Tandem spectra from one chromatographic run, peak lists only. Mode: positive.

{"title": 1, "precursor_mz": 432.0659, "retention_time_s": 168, "peakList": [[352.111, 100], [328.112, 73], [432.064, 61], [353.113, 22], [329.110, 11], [350.098, 11], [202.015, 6], [203.020, 6], [355.124, 6], [354.101, 5]]}

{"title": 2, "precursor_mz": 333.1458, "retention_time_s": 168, "peakList": [[331.131, 100], [283.131, 11], [182.064, 8], [166.110, 7], [298.154, 5], [184.065, 5], [316.106, 4], [149.073, 4], [152.096, 3], [151.096, 3]]}

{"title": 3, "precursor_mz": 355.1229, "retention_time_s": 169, "peakList": [[355.123, 100], [297.149, 49], [282.127, 41], [149.074, 30], [299.155, 12], [296.140, 9], [282.205, 9], [284.133, 7], [143.120, 7], [150.074, 7]]}

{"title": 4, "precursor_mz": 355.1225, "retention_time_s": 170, "peakList": [[355.128, 100], [297.151, 38], [149.070, 32], [282.127, 22], [281.120, 9], [296.141, 9], [162.079, 8], [121.089, 6], [117.090, 5], [266.126, 5]]}

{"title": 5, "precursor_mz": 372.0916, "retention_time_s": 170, "peakList": [[372.094, 100], [299.079, 28], [354.087, 27], [326.087, 16], [298.124, 13], [351.025, 10], [328.097, 10], [358.016, 8], [221.029, 7], [338.995, 7]]}

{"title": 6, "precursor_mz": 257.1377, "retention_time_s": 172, "peakList": [[198.063, 100], [157.067, 95], [198.162, 92], [199.112, 73], [202.141, 73]]}

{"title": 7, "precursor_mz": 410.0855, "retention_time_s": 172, "peakList": [[330.128, 100], [182.067, 13], [332.127, 12], [180.051, 6], [286.954, 6], [408.459, 6], [224.944, 6], [333.166, 6], [152.088, 6], [166.039, 6]]}

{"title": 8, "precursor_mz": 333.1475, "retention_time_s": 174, "peakList": [[333.148, 100], [331.131, 54], [182.065, 36], [152.092, 30], [150.091, 22], [151.099, 17], [300.165, 14], [183.067, 13], [120.082, 11], [184.063, 10]]}

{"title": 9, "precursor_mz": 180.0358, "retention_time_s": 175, "peakList": [[180.036, 100], [165.015, 31], [166.012, 11], [96.038, 6], [151.036, 5], [157.000, 5]]}

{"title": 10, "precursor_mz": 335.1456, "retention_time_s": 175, "peakList": [[333.148, 100], [182.063, 44], [150.093, 23], [152.091, 21], [151.097, 16], [300.169, 16], [333.099, 6], [335.144, 6], [166.032, 6], [184.059, 5]]}

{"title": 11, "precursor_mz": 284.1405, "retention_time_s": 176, "peakList": [[284.140, 100], [269.115, 11], [272.128, 2], [136.078, 2], [137.083, 2], [213.131, 2], [268.032, 1], [255.096, 1], [124.072, 1], [254.089, 1]]}

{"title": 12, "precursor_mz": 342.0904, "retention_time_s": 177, "peakList": [[342.089, 100], [324.071, 7], [327.122, 7], [326.068, 7], [252.075, 6], [179.030, 5], [280.897, 5], [308.680, 5], [266.088, 5], [295.089, 5]]}

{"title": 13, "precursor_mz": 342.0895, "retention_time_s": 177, "peakList": [[342.090, 100], [309.058, 13], [324.071, 12], [311.078, 8], [162.082, 6], [327.071, 5], [315.127, 5], [313.021, 5], [312.050, 5], [80.947, 4]]}

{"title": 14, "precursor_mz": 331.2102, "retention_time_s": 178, "peakList": [[182.064, 100], [329.117, 50], [150.092, 39], [149.072, 37], [331.206, 34], [151.097, 16], [136.076, 15], [168.103, 15], [138.094, 14], [297.157, 13]]}

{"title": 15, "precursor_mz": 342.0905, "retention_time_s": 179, "peakList": [[342.088, 100], [324.076, 18], [326.063, 8], [313.048, 7], [295.095, 7], [327.067, 6], [220.931, 5], [280.970, 5], [283.126, 4], [168.068, 4]]}

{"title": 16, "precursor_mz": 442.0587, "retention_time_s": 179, "peakList": [[182.064, 100], [151.102, 14], [362.099, 13], [136.078, 8], [282.127, 7], [363.100, 6], [183.066, 4], [397.042, 4], [214.116, 4], [297.157, 4]]}

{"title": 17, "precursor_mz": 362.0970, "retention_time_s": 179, "peakList": [[299.121, 100], [313.136, 35], [342.076, 31], [360.121, 31], [182.061, 29], [300.124, 26], [314.141, 26], [296.104, 26], [151.097, 25], [297.102, 21]]}

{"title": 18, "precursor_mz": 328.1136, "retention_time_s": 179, "peakList": [[328.113, 100], [326.086, 10], [182.066, 8], [149.073, 6], [313.084, 5], [297.150, 4], [280.106, 3], [269.131, 3], [291.121, 3], [295.128, 2]]}

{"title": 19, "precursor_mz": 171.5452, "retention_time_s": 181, "peakList": [[145.054, 100], [163.039, 55], [131.046, 34], [97.040, 27], [149.036, 23], [168.067, 23], [144.044, 16], [158.074, 16], [156.057, 16], [166.057, 16]]}

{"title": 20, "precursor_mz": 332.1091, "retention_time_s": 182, "peakList": [[330.111, 100], [332.109, 60], [295.142, 21], [296.145, 6], [294.135, 4], [248.058, 3], [289.086, 3], [253.107, 3], [254.115, 2], [213.089, 2]]}

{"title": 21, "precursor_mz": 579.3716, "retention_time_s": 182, "peakList": [[272.202, 100], [273.207, 23], [275.220, 12], [274.213, 3], [456.810, 2], [387.277, 2], [461.162, 2], [576.895, 2], [237.148, 1], [270.923, 1]]}

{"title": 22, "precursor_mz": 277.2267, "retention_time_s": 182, "peakList": [[275.220, 100], [277.228, 24], [213.129, 12], [215.145, 12], [216.147, 11], [214.130, 6], [147.080, 4], [159.079, 4], [171.080, 3], [173.094, 3]]}

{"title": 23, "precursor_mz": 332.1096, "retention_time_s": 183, "peakList": [[330.112, 100], [332.109, 59], [295.143, 18], [296.146, 4], [294.135, 4], [253.109, 3], [248.059, 3], [213.090, 2], [289.084, 2], [254.114, 1]]}

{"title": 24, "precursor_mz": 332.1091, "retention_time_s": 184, "peakList": [[330.112, 100], [332.110, 56], [295.142, 18], [296.147, 5], [253.109, 4], [248.060, 3], [294.135, 3], [254.114, 2], [213.089, 2], [250.056, 2]]}

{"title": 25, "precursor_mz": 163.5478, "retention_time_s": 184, "peakList": [[122.045, 100], [136.062, 60], [146.059, 52], [155.071, 47], [96.037, 46], [155.033, 46], [142.022, 41], [155.059, 37], [97.994, 31]]}

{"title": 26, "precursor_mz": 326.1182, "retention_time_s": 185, "peakList": [[291.118, 100], [290.110, 24], [244.033, 22], [285.059, 16], [292.119, 16], [249.085, 14], [250.090, 10], [209.064, 9], [258.050, 8], [309.059, 6]]}

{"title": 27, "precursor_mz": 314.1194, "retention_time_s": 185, "peakList": [[312.123, 100], [314.116, 45], [277.153, 15], [80.946, 9], [230.063, 8], [159.021, 6], [292.919, 6], [107.108, 6], [177.029, 5], [297.105, 5]]}

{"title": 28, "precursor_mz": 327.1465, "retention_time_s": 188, "peakList": [[291.116, 100], [244.033, 32], [292.120, 24], [290.111, 17], [285.058, 16], [250.086, 15], [249.081, 13], [209.063, 10], [309.063, 8], [258.044, 7]]}

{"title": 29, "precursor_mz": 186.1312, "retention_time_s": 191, "peakList": [[163.116, 100], [127.094, 28], [164.119, 15], [75.026, 13], [181.126, 13], [93.036, 8], [163.010, 8], [144.123, 7], [84.958, 6], [128.096, 5]]}

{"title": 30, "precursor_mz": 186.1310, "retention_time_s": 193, "peakList": [[163.114, 100], [145.106, 44], [181.127, 32], [186.135, 31], [144.994, 24], [163.007, 19], [127.096, 14], [77.003, 11], [97.996, 10], [107.052, 10]]}

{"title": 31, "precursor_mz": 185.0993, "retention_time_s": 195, "peakList": [[163.116, 100], [145.106, 20], [127.094, 18], [179.003, 11], [93.038, 11], [161.099, 10], [145.089, 10], [142.975, 8], [136.950, 8], [181.126, 7]]}

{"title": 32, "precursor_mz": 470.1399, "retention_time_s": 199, "peakList": [[470.141, 100], [306.086, 12], [437.168, 9], [215.894, 8], [246.110, 8], [137.001, 7], [206.092, 7], [133.973, 7], [245.052, 7], [383.097, 7]]}

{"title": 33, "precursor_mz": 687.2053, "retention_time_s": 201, "peakList": [[328.109, 100], [297.150, 62], [329.114, 37], [687.211, 30], [282.123, 26], [330.112, 18], [584.735, 11], [298.887, 10], [278.878, 10], [364.110, 10]]}

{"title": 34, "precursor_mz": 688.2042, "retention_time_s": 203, "peakList": [[344.108, 100], [345.112, 52], [298.117, 31], [299.121, 25], [328.117, 23], [688.202, 18], [314.143, 17], [286.901, 10], [274.890, 10], [442.753, 10]]}

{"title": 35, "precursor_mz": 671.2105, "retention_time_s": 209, "peakList": [[328.113, 100], [329.117, 39], [297.148, 35], [671.215, 18], [331.133, 15], [361.093, 15], [282.126, 11], [300.168, 10], [182.064, 8], [330.107, 8]]}

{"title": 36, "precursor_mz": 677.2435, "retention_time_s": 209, "peakList": [[328.113, 100], [331.127, 98], [297.149, 78], [300.166, 58], [329.114, 50], [332.138, 35], [674.230, 29], [675.237, 26], [330.126, 25], [182.062, 23]]}

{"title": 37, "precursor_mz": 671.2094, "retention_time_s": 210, "peakList": [[328.112, 100], [297.149, 40], [671.216, 14], [329.117, 14], [282.125, 13], [331.129, 13], [361.093, 10], [182.066, 8], [330.112, 6], [298.150, 4]]}

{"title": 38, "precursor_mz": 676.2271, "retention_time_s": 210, "peakList": [[331.130, 100], [328.114, 98], [300.170, 62], [329.114, 51], [297.150, 41], [330.121, 31], [298.151, 29], [674.231, 29], [282.122, 28], [332.136, 22]]}

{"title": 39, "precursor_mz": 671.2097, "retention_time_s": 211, "peakList": [[328.114, 100], [297.149, 51], [671.210, 32], [329.115, 19], [331.129, 13], [361.095, 12], [182.064, 8], [282.127, 8], [298.152, 7], [330.117, 5]]}

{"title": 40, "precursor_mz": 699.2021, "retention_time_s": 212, "peakList": [[644.009, 100], [310.117, 47], [311.119, 23], [214.035, 15], [696.117, 12], [595.753, 11], [595.015, 10], [308.943, 10], [438.777, 10], [366.814, 9]]}

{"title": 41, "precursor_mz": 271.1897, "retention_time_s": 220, "peakList": [[271.190, 100], [195.139, 10], [149.116, 6], [255.175, 6], [216.186, 5], [171.072, 5], [82.999, 5], [156.177, 5], [196.139, 4], [149.134, 4]]}

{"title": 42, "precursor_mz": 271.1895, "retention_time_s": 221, "peakList": [[271.188, 100], [82.116, 14], [132.051, 13], [215.139, 12], [147.082, 10], [229.979, 10], [213.133, 9], [248.910, 9], [264.921, 5]]}

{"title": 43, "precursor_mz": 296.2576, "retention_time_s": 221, "peakList": [[296.261, 100], [252.983, 11], [177.036, 9], [254.137, 9], [149.096, 9], [278.101, 6], [268.110, 6], [134.964, 5]]}

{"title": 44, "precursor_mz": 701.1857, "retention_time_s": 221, "peakList": [[644.012, 100], [312.102, 44], [294.083, 29], [296.105, 28], [701.182, 14], [683.179, 13], [295.099, 13], [311.118, 11], [645.015, 10], [522.800, 9]]}

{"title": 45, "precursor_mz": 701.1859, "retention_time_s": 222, "peakList": [[644.006, 100], [312.099, 27], [294.088, 24], [683.186, 16], [296.105, 15], [645.010, 13], [701.178, 10], [327.123, 10], [295.086, 9], [311.125, 9]]}

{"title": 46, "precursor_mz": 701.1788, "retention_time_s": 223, "peakList": [[644.011, 100], [312.100, 53], [294.087, 29], [296.109, 24], [590.191, 17], [297.107, 14], [589.170, 14], [683.174, 13], [327.121, 12], [295.094, 12]]}

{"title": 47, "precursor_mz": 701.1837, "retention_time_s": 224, "peakList": [[644.010, 100], [299.125, 19], [296.101, 19], [312.104, 19], [327.123, 17], [294.087, 15], [311.129, 11], [295.088, 11], [589.173, 10], [683.146, 9]]}

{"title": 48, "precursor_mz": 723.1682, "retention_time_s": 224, "peakList": [[334.083, 100], [335.079, 21], [632.385, 12], [194.961, 10], [644.209, 8], [80.948, 8], [721.319, 8], [318.091, 8], [464.747, 7], [533.630, 7]]}

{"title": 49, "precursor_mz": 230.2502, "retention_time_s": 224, "peakList": [[230.250, 100], [213.053, 11], [95.085, 6]]}

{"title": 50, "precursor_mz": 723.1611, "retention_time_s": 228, "peakList": [[334.079, 100], [349.098, 16], [660.211, 15], [312.914, 15], [335.093, 15], [621.072, 13], [315.938, 12], [573.959, 12], [640.833, 12], [659.208, 11]]}

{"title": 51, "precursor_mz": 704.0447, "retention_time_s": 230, "peakList": [[644.008, 100], [645.005, 22], [296.101, 15], [644.933, 11], [312.090, 9], [299.124, 9], [294.092, 9], [644.082, 7], [516.823, 7], [592.203, 7]]}

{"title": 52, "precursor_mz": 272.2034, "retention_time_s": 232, "peakList": [[272.203, 100], [214.919, 11], [159.082, 10], [215.144, 10], [230.994, 10], [214.128, 9], [241.148, 9], [149.091, 8], [171.078, 7]]}

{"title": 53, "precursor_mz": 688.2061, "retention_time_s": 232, "peakList": [[296.104, 100], [299.122, 48], [311.129, 29], [297.106, 20], [314.145, 11], [686.190, 6], [216.924, 4], [312.142, 3], [118.990, 3], [512.773, 3]]}

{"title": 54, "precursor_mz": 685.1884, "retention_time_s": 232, "peakList": [[296.105, 100], [311.130, 37], [297.106, 23], [299.122, 23], [685.198, 7], [312.144, 5], [298.110, 4], [300.120, 3], [448.280, 3], [563.796, 3]]}

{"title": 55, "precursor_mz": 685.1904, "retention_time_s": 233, "peakList": [[296.105, 100], [311.129, 25], [297.107, 21], [299.123, 15], [685.191, 7], [312.131, 3], [281.080, 3], [298.109, 3], [314.148, 3], [296.063, 2]]}

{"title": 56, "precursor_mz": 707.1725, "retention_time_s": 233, "peakList": [[318.086, 100], [644.014, 79], [319.088, 27], [707.172, 24], [321.105, 19], [336.095, 13], [643.230, 6], [359.114, 5], [644.995, 5], [644.222, 5]]}

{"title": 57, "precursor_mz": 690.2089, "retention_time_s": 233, "peakList": [[296.104, 100], [299.124, 80], [297.107, 27], [311.125, 22], [300.128, 15], [314.146, 13], [312.133, 12], [298.108, 8], [315.154, 5], [690.211, 4]]}

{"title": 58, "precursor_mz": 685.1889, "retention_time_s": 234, "peakList": [[296.104, 100], [311.128, 33], [297.107, 18], [299.124, 11], [685.188, 8], [314.145, 5], [312.128, 4], [281.073, 2], [298.109, 2], [313.137, 2]]}

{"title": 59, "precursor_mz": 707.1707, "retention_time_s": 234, "peakList": [[318.085, 100], [644.014, 99], [707.177, 48], [319.089, 43], [643.225, 15], [321.111, 13], [645.030, 9], [646.245, 9], [336.097, 8], [684.264, 8]]}

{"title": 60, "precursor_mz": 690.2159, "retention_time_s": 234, "peakList": [[299.124, 100], [296.103, 86], [311.126, 36], [297.109, 31], [314.147, 27], [688.210, 24], [300.130, 17], [298.109, 12], [180.914, 8], [256.105, 8]]}

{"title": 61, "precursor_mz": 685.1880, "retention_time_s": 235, "peakList": [[296.104, 100], [311.129, 42], [297.106, 30], [299.123, 20], [314.149, 7], [312.131, 7], [300.127, 6], [685.198, 5], [313.137, 4], [281.086, 3]]}

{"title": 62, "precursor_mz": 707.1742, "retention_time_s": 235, "peakList": [[318.088, 100], [644.012, 86], [707.169, 24], [336.092, 14], [321.103, 14], [319.092, 12], [644.232, 10], [645.010, 9], [643.220, 8], [420.947, 7]]}

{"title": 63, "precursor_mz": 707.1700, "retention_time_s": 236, "peakList": [[644.010, 100], [318.086, 77], [707.175, 44], [321.099, 24], [643.227, 20], [336.097, 19], [319.085, 18], [645.012, 16], [613.186, 10], [646.243, 8]]}

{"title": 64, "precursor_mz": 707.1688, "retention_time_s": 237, "peakList": [[318.086, 100], [644.011, 77], [707.174, 51], [643.232, 24], [319.089, 22], [644.228, 19], [613.182, 19], [645.019, 16], [321.109, 14], [646.245, 12]]}

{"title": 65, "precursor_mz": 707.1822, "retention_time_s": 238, "peakList": [[644.013, 100], [318.089, 46], [707.177, 23], [645.013, 15], [333.117, 14], [336.099, 14], [319.082, 11], [643.220, 8], [168.069, 8], [321.101, 7]]}

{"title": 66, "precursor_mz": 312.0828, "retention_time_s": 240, "peakList": [[312.083, 100], [268.051, 14], [269.065, 11], [297.055, 9], [274.093, 7], [298.056, 6], [190.848, 5], [228.942, 5], [295.186, 5], [224.119, 4]]}

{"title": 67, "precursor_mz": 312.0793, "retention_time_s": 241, "peakList": [[312.081, 100], [192.846, 19], [85.027, 11], [243.225, 11], [188.919, 11], [208.863, 10], [190.849, 10], [148.088, 8], [196.863, 8], [268.108, 8]]}

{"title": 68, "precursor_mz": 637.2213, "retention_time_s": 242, "peakList": [[326.100, 100], [327.102, 17], [328.101, 15], [436.804, 14], [329.122, 13], [489.016, 13], [158.965, 13], [514.963, 12], [247.018, 11], [82.943, 10]]}

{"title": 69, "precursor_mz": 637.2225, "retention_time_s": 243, "peakList": [[326.094, 100], [329.116, 17], [327.101, 15], [325.287, 11], [365.129, 10], [234.855, 9], [211.044, 8], [474.783, 8], [516.884, 8], [476.788, 7]]}

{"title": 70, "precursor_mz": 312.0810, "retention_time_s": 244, "peakList": [[312.081, 100], [269.058, 17], [297.061, 16], [243.057, 7], [295.043, 6], [229.114, 5], [205.056, 5], [123.114, 5], [212.981, 5], [284.057, 4]]}

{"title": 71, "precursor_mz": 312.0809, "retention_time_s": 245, "peakList": [[312.081, 100], [297.057, 21], [310.200, 11], [194.918, 9], [229.018, 8], [268.056, 7], [274.975, 6], [190.922, 6], [269.063, 6], [97.991, 5]]}

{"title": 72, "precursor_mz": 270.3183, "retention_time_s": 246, "peakList": [[270.318, 100], [186.226, 6], [213.130, 4], [83.011, 4], [255.254, 2], [173.099, 2]]}

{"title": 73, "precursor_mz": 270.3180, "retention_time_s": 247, "peakList": [[270.318, 100], [186.223, 14], [127.116, 6], [184.209, 6], [163.002, 5], [85.094, 5], [133.102, 5], [224.868, 4], [268.027, 4]]}

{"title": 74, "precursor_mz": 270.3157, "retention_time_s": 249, "peakList": [[270.318, 100], [215.140, 7], [179.178, 5], [188.922, 5], [166.866, 4]]}

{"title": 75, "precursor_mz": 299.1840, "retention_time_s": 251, "peakList": [[299.184, 100], [253.180, 5], [219.091, 4], [223.027, 3], [224.134, 2], [229.086, 2], [268.104, 2]]}

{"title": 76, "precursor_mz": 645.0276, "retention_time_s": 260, "peakList": [[362.820, 100], [142.050, 90], [526.829, 88], [570.978, 80], [253.096, 78], [513.828, 78], [445.098, 73], [156.984, 71], [270.881, 68], [286.101, 66]]}

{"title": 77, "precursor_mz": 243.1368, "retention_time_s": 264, "peakList": [[243.137, 100], [160.935, 9], [226.183, 6]]}

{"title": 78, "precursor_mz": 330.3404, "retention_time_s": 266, "peakList": [[330.339, 100], [328.096, 21], [289.166, 20], [281.071, 9], [153.004, 8], [225.043, 8], [182.062, 6], [328.276, 6], [284.116, 5], [153.092, 5]]}

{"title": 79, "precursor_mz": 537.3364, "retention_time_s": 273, "peakList": [[537.341, 100], [293.164, 11], [439.989, 11], [80.947, 10], [505.250, 10], [447.171, 10], [489.917, 9], [266.928, 9], [303.143, 7], [397.874, 7]]}

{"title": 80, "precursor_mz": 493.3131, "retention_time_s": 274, "peakList": [[493.314, 100], [442.969, 12], [171.064, 12], [362.227, 12], [397.148, 11], [328.834, 10], [455.226, 10], [257.938, 10], [145.006, 10], [267.088, 9]]}

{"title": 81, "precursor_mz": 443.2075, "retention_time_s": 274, "peakList": [[443.207, 100], [309.156, 10], [395.005, 10], [257.053, 9], [220.939, 8], [226.126, 8], [385.228, 8], [340.879, 8], [298.775, 7], [360.892, 7]]}

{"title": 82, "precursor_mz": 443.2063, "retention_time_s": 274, "peakList": [[443.206, 100], [163.046, 10], [317.147, 10], [367.187, 9], [302.904, 8], [325.284, 8], [256.909, 8], [381.107, 7], [385.173, 7], [365.140, 7]]}

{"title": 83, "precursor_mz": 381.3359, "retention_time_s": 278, "peakList": [[381.334, 100], [249.182, 17], [335.233, 13], [373.832, 10], [343.211, 10], [320.232, 9], [339.160, 8], [322.239, 6], [364.318, 6], [319.195, 5]]}

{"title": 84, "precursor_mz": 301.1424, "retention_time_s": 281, "peakList": [[301.145, 100], [171.010, 10], [284.879, 8], [182.966, 7], [245.079, 7], [128.957, 7], [282.283, 7], [179.002, 5], [101.990, 5], [299.189, 5]]}

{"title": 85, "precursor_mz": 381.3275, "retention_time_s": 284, "peakList": [[381.331, 100], [363.735, 10], [279.123, 10], [319.221, 8], [363.322, 8], [141.161, 6], [314.223, 6], [367.300, 6], [315.751, 5]]}

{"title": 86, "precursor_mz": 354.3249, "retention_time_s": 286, "peakList": [[331.305, 100], [313.294, 31], [332.307, 25], [295.283, 17], [145.104, 14], [329.279, 11], [314.304, 11], [292.897, 10], [77.005, 10], [243.161, 9]]}

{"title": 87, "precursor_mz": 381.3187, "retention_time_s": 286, "peakList": [[379.315, 100], [80.948, 73], [347.739, 71], [379.164, 71], [365.304, 54], [195.138, 44]]}

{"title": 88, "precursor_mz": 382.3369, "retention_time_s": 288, "peakList": [[333.848, 100], [357.994, 94], [382.336, 94], [363.319, 71], [218.008, 63], [335.114, 63], [197.110, 60], [347.289, 42], [111.033, 38], [309.952, 38]]}

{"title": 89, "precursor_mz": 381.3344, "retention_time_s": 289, "peakList": [[381.333, 100], [345.302, 14], [83.021, 11], [263.159, 11], [359.225, 11], [277.212, 10], [135.123, 9], [251.133, 9], [164.118, 8], [254.992, 8]]}

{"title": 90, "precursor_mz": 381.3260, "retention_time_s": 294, "peakList": [[381.330, 100], [363.326, 11], [191.102, 7], [154.955, 7], [202.892, 7], [145.041, 6], [363.227, 6], [319.259, 5], [307.146, 5], [319.127, 4]]}

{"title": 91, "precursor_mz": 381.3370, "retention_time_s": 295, "peakList": [[381.331, 100], [365.306, 9], [359.220, 6], [96.921, 5], [311.198, 5], [363.318, 5], [366.296, 4], [238.780, 4]]}

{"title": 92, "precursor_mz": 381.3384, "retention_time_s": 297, "peakList": [[381.334, 100], [277.224, 11], [208.050, 11], [259.974, 7], [319.221, 7], [137.034, 7], [222.934, 5]]}

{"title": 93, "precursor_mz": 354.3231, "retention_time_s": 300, "peakList": [[331.304, 100], [313.295, 46], [113.079, 30], [349.319, 25], [314.291, 24], [333.306, 21], [332.303, 19], [99.061, 16], [77.005, 15], [129.072, 14]]}

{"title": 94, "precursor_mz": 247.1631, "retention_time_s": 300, "peakList": [[124.087, 100], [221.158, 18], [226.156, 12], [125.086, 8], [212.143, 7], [163.026, 6], [206.138, 6], [225.106, 6], [80.947, 4]]}

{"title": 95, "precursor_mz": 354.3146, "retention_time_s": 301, "peakList": [[331.307, 100], [313.294, 36], [117.074, 24], [131.090, 22], [77.005, 16], [332.311, 12], [138.909, 11], [314.291, 10], [75.023, 10], [313.232, 9]]}

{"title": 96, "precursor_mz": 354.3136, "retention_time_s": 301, "peakList": [[331.306, 100], [313.293, 57], [295.279, 23], [251.281, 20], [123.123, 16], [111.060, 15], [161.099, 14], [337.318, 13], [75.023, 13], [77.006, 13]]}

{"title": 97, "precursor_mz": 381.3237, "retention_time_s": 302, "peakList": [[381.328, 100], [361.148, 8], [363.326, 8], [303.935, 6], [302.977, 6], [80.953, 5], [343.222, 5], [128.954, 5], [329.407, 4], [107.970, 4]]}

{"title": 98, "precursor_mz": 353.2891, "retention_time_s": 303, "peakList": [[331.302, 100], [313.294, 48], [117.077, 19], [131.087, 17], [147.086, 14], [295.277, 13], [332.307, 12], [113.079, 12], [225.208, 10], [350.325, 9]]}

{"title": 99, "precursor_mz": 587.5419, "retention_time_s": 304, "peakList": [[587.543, 100], [216.911, 11], [228.961, 11], [558.048, 11], [397.164, 10], [456.206, 10], [466.183, 10], [343.208, 9], [584.585, 9], [373.235, 8]]}

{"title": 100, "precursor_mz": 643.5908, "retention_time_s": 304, "peakList": [[643.594, 100], [144.002, 68], [314.775, 65], [122.013, 54], [184.895, 54], [473.797, 54], [409.171, 50], [356.782, 47], [376.097, 47], [438.725, 44]]}

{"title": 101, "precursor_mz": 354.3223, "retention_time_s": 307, "peakList": [[331.305, 100], [354.327, 70], [313.294, 58], [332.309, 56], [113.080, 46], [295.289, 27], [314.297, 23], [117.074, 18], [131.090, 16], [99.062, 16]]}

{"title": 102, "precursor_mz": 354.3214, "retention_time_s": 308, "peakList": [[331.305, 100], [354.321, 58], [313.293, 58], [131.088, 24], [332.308, 20], [75.026, 19], [314.290, 12], [111.061, 12], [77.003, 11], [117.069, 9]]}

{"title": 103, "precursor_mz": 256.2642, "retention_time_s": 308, "peakList": [[256.266, 100], [191.110, 16], [80.950, 12], [138.907, 11], [164.933, 8], [187.984, 8]]}

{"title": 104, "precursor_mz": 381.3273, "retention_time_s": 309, "peakList": [[379.337, 100], [365.299, 89], [350.325, 69], [263.161, 63], [117.074, 54], [131.043, 54], [198.859, 50], [251.149, 44], [295.805, 44], [311.174, 44]]}

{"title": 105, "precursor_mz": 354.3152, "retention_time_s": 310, "peakList": [[331.306, 100], [354.318, 96], [332.308, 24], [313.294, 21], [338.346, 19], [349.316, 19], [75.024, 18], [147.087, 17], [333.301, 16], [77.005, 15]]}

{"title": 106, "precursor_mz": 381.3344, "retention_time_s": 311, "peakList": [[381.331, 100], [363.316, 10], [83.010, 8], [358.870, 7], [347.293, 7], [334.320, 6], [212.938, 5], [210.930, 4], [266.842, 3], [379.339, 3]]}

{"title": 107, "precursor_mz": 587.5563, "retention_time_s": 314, "peakList": [[587.554, 100], [455.277, 10], [256.823, 10], [385.986, 10], [196.883, 8], [346.860, 8], [558.051, 8], [254.899, 8], [465.137, 8], [414.730, 7]]}

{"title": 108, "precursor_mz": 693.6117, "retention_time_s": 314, "peakList": [[693.620, 100], [264.933, 14], [269.120, 11], [368.120, 11], [677.591, 10], [529.575, 8], [424.748, 8], [621.708, 8], [440.321, 7], [309.194, 7]]}

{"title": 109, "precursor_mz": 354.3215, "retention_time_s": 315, "peakList": [[331.308, 100], [354.323, 52], [313.293, 49], [113.080, 35], [332.316, 22], [129.073, 17], [145.104, 16], [141.109, 15], [147.087, 15], [349.317, 11]]}

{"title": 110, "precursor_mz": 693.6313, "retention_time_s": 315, "peakList": [[691.370, 100], [377.119, 53], [339.806, 51], [562.703, 49], [156.042, 46], [505.002, 46], [331.300, 45], [391.302, 45], [136.051, 43], [196.866, 42]]}

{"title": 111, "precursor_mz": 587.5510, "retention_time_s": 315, "peakList": [[587.555, 100], [413.304, 15], [254.829, 10], [270.982, 9], [226.936, 8], [262.934, 8], [584.396, 7], [307.821, 7], [243.944, 7], [586.050, 7]]}

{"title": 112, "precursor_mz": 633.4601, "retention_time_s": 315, "peakList": [[633.461, 100], [374.731, 14], [211.104, 14], [360.766, 13], [317.179, 11], [574.153, 10], [451.295, 10], [594.576, 10], [254.871, 10], [440.948, 10]]}

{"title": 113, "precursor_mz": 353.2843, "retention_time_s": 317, "peakList": [[331.308, 100], [295.282, 21], [127.096, 18], [314.290, 17], [85.100, 17], [313.287, 15], [332.302, 15], [332.327, 13], [216.200, 10], [101.041, 9]]}

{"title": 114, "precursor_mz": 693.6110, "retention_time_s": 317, "peakList": [[675.596, 100], [676.609, 77], [691.375, 64], [430.907, 61], [566.744, 55], [119.001, 48], [342.772, 46], [691.438, 46], [171.115, 45], [328.906, 43]]}

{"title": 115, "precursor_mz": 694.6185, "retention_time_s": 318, "peakList": [[694.613, 100], [675.604, 40], [365.879, 20], [682.107, 18], [250.180, 17], [676.602, 17], [439.328, 16], [617.352, 15], [196.861, 14], [676.833, 14]]}

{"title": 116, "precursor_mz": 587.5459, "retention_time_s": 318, "peakList": [[587.553, 100], [138.905, 5], [562.239, 4], [313.097, 4], [397.739, 4], [440.984, 4], [585.317, 3], [275.937, 3], [373.294, 3], [200.953, 3]]}

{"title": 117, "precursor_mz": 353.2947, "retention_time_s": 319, "peakList": [[331.304, 100], [313.293, 44], [117.072, 21], [77.006, 20], [353.290, 20], [147.085, 18], [75.024, 17], [101.060, 13], [332.313, 13], [192.003, 11]]}

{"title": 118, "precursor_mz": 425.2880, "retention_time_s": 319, "peakList": [[425.291, 100], [378.843, 10], [184.953, 8], [422.999, 7], [420.475, 7], [310.839, 6], [240.847, 5], [80.950, 5], [187.978, 5], [385.241, 5]]}

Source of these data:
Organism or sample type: Homo sapiens
MS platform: maXis
Run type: standard
Title: DrugMetabolism
Repository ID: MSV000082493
